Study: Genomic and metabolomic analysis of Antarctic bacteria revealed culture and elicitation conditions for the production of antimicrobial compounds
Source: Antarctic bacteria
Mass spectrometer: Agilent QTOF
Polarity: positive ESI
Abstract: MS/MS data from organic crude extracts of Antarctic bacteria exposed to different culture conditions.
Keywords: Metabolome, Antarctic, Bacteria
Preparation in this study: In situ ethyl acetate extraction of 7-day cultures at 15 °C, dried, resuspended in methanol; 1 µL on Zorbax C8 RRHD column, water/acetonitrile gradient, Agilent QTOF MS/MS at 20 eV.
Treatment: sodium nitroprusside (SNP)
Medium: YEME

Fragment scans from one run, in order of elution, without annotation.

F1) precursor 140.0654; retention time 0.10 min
52.998 | 28
67.959 | 6
80.995 | 5
82.064 | 10
82.999 | 7
96.078 | 100
96.935 | 10
97.084 | 10
97.932 | 4
113.975 | 12

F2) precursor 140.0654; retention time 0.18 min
52.999 | 4
58.063 | 9
81.056 | 8
83.059 | 5
83.927 | 2
96.077 | 100
97.081 | 6
114.088 | 7
122.943 | 4
140.067 | 97

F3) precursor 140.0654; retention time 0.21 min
53.002 | 17
69.031 | 3
72.938 | 2
81.054 | 4
82.063 | 4
84.958 | 6
94.068 | 4
96.078 | 100
97.080 | 6
98.967 | 4
114.981 | 6
122.948 | 6

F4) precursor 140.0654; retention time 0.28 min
52.999 | 12
55.002 | 3
69.980 | 2
80.994 | 3
81.057 | 2
82.060 | 6
83.941 | 8
94.057 | 3
96.079 | 47
96.925 | 6
97.085 | 5
112.087 | 5
113.963 | 3
140.068 | 100

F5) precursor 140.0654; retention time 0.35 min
52.998 | 10
53.041 | 5
55.935 | 32
81.053 | 7
92.049 | 18
94.048 | 21
94.064 | 13
96.079 | 100
97.077 | 20
104.051 | 8
110.056 | 7
116.894 | 24
122.057 | 40
140.066 | 38

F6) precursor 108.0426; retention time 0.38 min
53.011 | 16
53.047 | 100
54.006 | 37
54.041 | 14
55.024 | 11
55.038 | 11
55.060 | 15
64.037 | 15
65.047 | 53
67.049 | 82
80.060 | 66
93.065 | 13
94.039 | 20
95.046 | 12

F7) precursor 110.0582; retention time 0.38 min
52.027 | 6
53.047 | 33
54.006 | 22
55.027 | 7
55.941 | 7
64.027 | 7
65.047 | 33
66.041 | 20
67.050 | 100
75.020 | 6
80.058 | 19
81.062 | 11
92.061 | 12
94.037 | 41

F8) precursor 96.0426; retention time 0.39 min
53.045 | 83
56.952 | 67
68.059 | 100
69.043 | 27
69.062 | 91
71.937 | 34

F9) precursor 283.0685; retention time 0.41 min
219.075 | 100
220.080 | 16

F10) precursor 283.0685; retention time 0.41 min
168.106 | 14
192.052 | 13
209.011 | 14
219.078 | 100
220.081 | 4
221.083 | 4
254.118 | 12
281.334 | 5

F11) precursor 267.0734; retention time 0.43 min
148.033 | 1
176.050 | 1
196.091 | 1
203.076 | 22
204.079 | 3
205.081 | 2
223.060 | 1
251.061 | 1
267.075 | 100

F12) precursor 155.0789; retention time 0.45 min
70.063 | 44
82.065 | 7
83.065 | 11
99.089 | 6
108.957 | 5
127.089 | 11
127.865 | 9
155.081 | 100

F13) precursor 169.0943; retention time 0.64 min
55.051 | 2
68.049 | 4
70.065 | 42
72.042 | 10
99.062 | 4
105.035 | 1
125.105 | 3
141.100 | 3
145.022 | 2
145.074 | 3
152.067 | 2
153.073 | 2
154.070 | 2
169.096 | 100

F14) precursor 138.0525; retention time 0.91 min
51.039 | 47
65.057 | 100
66.060 | 10
67.059 | 6
67.071 | 4
68.066 | 5
74.036 | 7
75.042 | 23
76.045 | 7
77.057 | 47
80.066 | 5
93.077 | 27
94.086 | 8
96.087 | 3

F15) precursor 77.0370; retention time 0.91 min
50.029 | 9
51.040 | 100
51.707 | 2
52.045 | 16
53.053 | 4
64.014 | 5

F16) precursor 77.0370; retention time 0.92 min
50.031 | 100
51.038 | 10
53.056 | 5
74.034 | 24

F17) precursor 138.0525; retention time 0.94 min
53.017 | 24
65.053 | 93
70.085 | 25
77.056 | 35
78.064 | 33
81.074 | 40
81.960 | 22
82.082 | 30
94.085 | 69
96.100 | 100
97.103 | 77
107.078 | 43
120.096 | 8
123.084 | 39

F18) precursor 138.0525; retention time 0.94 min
51.038 | 13
53.053 | 12
65.057 | 100
66.063 | 6
67.059 | 5
75.041 | 43
76.042 | 3
77.060 | 24
82.073 | 4
86.026 | 3
93.075 | 9
108.075 | 5
110.027 | 3
115.072 | 7

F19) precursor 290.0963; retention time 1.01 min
59.049 | 11
62.952 | 16
110.939 | 33
111.012 | 21
123.020 | 9
148.039 | 10
219.082 | 13
230.037 | 100
231.042 | 11
238.035 | 34
244.005 | 14
244.059 | 23
260.111 | 49
265.098 | 37

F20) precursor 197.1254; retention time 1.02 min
53.014 | 2
54.990 | 5
55.029 | 12
56.022 | 3
68.020 | 25
70.036 | 100
71.038 | 5
72.052 | 6
80.019 | 4
86.029 | 3
106.031 | 2
110.065 | 3
125.040 | 3
154.035 | 4

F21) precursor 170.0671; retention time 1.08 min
56.994 | 12
57.028 | 6
57.998 | 8
58.037 | 31
68.021 | 100
70.011 | 6
86.029 | 36
90.013 | 6
91.022 | 7
101.008 | 5
115.020 | 6
116.025 | 13
117.026 | 5
142.022 | 11

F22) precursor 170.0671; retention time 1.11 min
58.038 | 96
67.980 | 28
68.020 | 100
69.024 | 17
77.009 | 19
84.006 | 25
86.027 | 63
89.005 | 50
91.021 | 27
94.000 | 15
97.011 | 31
115.020 | 35
116.024 | 40
142.034 | 26

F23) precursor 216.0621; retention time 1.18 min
57.031 | 8
69.990 | 7
77.038 | 22
85.024 | 6
132.044 | 14
142.061 | 24
148.035 | 15
170.059 | 39
171.060 | 14
172.080 | 7
189.056 | 7
198.056 | 100
199.056 | 40
216.062 | 72

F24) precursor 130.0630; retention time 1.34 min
50.013 | 3
51.023 | 47
58.064 | 36
59.060 | 2
66.045 | 5
77.037 | 100
78.041 | 13
91.050 | 11
103.052 | 3
104.058 | 6
115.050 | 8
117.054 | 3
130.064 | 5

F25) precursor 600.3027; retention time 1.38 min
140.072 | 14
141.064 | 7
144.074 | 23
215.133 | 12
250.965 | 6
339.074 | 7
357.174 | 12
383.040 | 9
405.150 | 5
439.187 | 8
476.150 | 7
573.023 | 8
584.237 | 5
600.311 | 100

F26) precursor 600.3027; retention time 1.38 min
80.947 | 30
89.056 | 32
125.091 | 16
140.066 | 45
141.068 | 28
180.070 | 16
180.099 | 39
191.982 | 25
205.061 | 21
316.163 | 20
325.094 | 24
386.180 | 24
523.488 | 19
600.307 | 100

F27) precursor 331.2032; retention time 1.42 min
72.081 | 8
130.071 | 6
205.079 | 6
215.118 | 10
216.058 | 5
243.117 | 7
265.091 | 5
289.096 | 5
291.114 | 5
292.077 | 10
300.106 | 4
304.203 | 5
317.131 | 10
331.207 | 100

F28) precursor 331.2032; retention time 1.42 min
136.074 | 22
146.073 | 22
186.052 | 20
187.122 | 18
215.115 | 15
217.040 | 12
217.159 | 14
219.057 | 14
220.094 | 15
229.140 | 11
259.067 | 14
272.086 | 21
290.048 | 19
331.207 | 100

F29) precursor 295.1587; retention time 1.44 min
55.021 | 23
55.052 | 20
84.079 | 27
123.051 | 24
151.046 | 23
152.027 | 16
153.015 | 16
169.058 | 30
199.084 | 10
211.012 | 6
253.065 | 6
256.082 | 21
271.084 | 14
295.157 | 100

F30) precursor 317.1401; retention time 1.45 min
83.080 | 2
140.151 | 4
161.023 | 5
231.992 | 7
237.139 | 8
257.128 | 7
272.087 | 1
284.092 | 2
299.130 | 3
315.249 | 2
317.144 | 100
